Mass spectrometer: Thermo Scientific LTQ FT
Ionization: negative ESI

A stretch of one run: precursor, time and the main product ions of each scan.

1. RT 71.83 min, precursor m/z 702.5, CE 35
mass <- c(255.2, 267.2, 268.3, 452.1, 683.5, 685.4)
ab <- c(0.279, 1.000, 0.129, 0.148, 0.044, 0.050)

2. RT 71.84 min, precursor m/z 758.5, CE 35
mass <- c(712.3)
ab <- c(1.000)

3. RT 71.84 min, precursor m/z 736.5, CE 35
mass <- c(277.3, 278.4, 279.2, 280.3, 474.2, 476.2, 477.4, 598.7, 668.2)
ab <- c(0.943, 0.187, 1.000, 0.170, 0.139, 0.157, 0.042, 0.049, 0.049)

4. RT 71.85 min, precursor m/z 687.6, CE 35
mass <- c(641.5, 642.5)
ab <- c(1.000, 0.303)

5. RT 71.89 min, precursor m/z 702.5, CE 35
mass <- c(255.2, 267.1, 268.3, 452.2, 683.5)
ab <- c(0.301, 1.000, 0.149, 0.185, 0.041)

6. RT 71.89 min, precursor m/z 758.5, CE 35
mass <- c(712.3)
ab <- c(1.000)

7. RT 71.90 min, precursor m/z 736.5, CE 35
mass <- c(277.2, 278.2, 279.2, 280.2, 474.3, 476.2, 477.2, 668.1)
ab <- c(1.000, 0.169, 0.921, 0.144, 0.132, 0.139, 0.058, 0.096)

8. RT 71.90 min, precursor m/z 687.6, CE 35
mass <- c(641.5, 642.5)
ab <- c(1.000, 0.373)

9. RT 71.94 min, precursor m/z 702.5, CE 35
mass <- c(255.3, 256.3, 267.2, 268.3, 452.2, 683.5, 685.6)
ab <- c(0.324, 0.049, 1.000, 0.179, 0.174, 0.043, 0.050)

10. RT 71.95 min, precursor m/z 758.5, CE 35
mass <- c(712.3)
ab <- c(1.000)

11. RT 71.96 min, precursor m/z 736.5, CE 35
mass <- c(277.1, 278.2, 279.1, 280.2, 474.3, 476.3, 598.6, 690.2)
ab <- c(1.000, 0.161, 0.995, 0.187, 0.136, 0.150, 0.043, 0.056)

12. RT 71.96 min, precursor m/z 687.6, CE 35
mass <- c(641.5, 642.6)
ab <- c(1.000, 0.275)

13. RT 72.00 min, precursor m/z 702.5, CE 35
mass <- c(255.2, 256.3, 267.2, 268.2, 452.3, 683.5, 685.6)
ab <- c(0.298, 0.057, 1.000, 0.135, 0.149, 0.044, 0.045)

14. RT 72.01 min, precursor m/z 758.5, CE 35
mass <- c(712.3)
ab <- c(1.000)

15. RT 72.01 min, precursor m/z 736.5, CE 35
mass <- c(277.2, 278.2, 279.2, 280.3, 474.2, 475.6, 476.3, 477.2, 668.1)
ab <- c(0.957, 0.181, 1.000, 0.238, 0.182, 0.057, 0.213, 0.069, 0.058)

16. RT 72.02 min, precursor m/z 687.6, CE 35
mass <- c(641.5, 642.6)
ab <- c(1.000, 0.244)

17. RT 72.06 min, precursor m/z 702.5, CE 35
mass <- c(255.2, 267.1, 268.2, 452.1, 685.4)
ab <- c(0.236, 1.000, 0.137, 0.163, 0.045)

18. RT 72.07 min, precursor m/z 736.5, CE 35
mass <- c(277.2, 278.2, 279.3, 280.2, 474.1, 476.2, 668.2)
ab <- c(1.000, 0.180, 0.963, 0.129, 0.144, 0.154, 0.101)

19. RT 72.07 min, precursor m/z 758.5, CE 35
mass <- c(712.3)
ab <- c(1.000)

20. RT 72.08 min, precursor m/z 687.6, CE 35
mass <- c(641.5, 642.5)
ab <- c(1.000, 0.308)

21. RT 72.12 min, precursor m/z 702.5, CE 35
mass <- c(255.3, 256.4, 267.2, 268.3, 452.1, 683.4)
ab <- c(0.370, 0.050, 1.000, 0.186, 0.183, 0.052)

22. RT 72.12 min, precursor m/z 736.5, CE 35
mass <- c(277.2, 278.2, 279.2, 280.2, 474.2, 476.2, 477.2, 668.0)
ab <- c(1.000, 0.114, 0.878, 0.142, 0.182, 0.233, 0.043, 0.064)

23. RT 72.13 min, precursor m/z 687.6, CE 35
mass <- c(641.5, 642.4)
ab <- c(1.000, 0.286)

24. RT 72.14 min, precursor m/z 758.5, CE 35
mass <- c(712.2)
ab <- c(1.000)

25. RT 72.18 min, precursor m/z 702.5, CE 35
mass <- c(255.3, 267.1, 268.2, 452.2, 453.2)
ab <- c(0.210, 1.000, 0.137, 0.156, 0.043)

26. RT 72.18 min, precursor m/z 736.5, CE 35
mass <- c(277.1, 278.2, 279.2, 280.2, 474.3, 476.2, 477.1, 598.7, 668.5)
ab <- c(1.000, 0.145, 0.895, 0.124, 0.100, 0.229, 0.047, 0.049, 0.089)

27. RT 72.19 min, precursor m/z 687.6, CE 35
mass <- c(641.6, 642.6)
ab <- c(1.000, 0.304)

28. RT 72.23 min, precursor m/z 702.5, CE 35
mass <- c(255.2, 256.3, 267.2, 268.3, 452.3)
ab <- c(0.282, 0.058, 1.000, 0.109, 0.154)

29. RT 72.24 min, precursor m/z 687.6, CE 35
mass <- c(641.5, 642.6)
ab <- c(1.000, 0.352)

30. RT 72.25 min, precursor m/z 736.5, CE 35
mass <- c(277.2, 278.2, 279.3, 280.4, 474.1, 476.2, 668.0)
ab <- c(0.817, 0.106, 1.000, 0.139, 0.161, 0.262, 0.041)
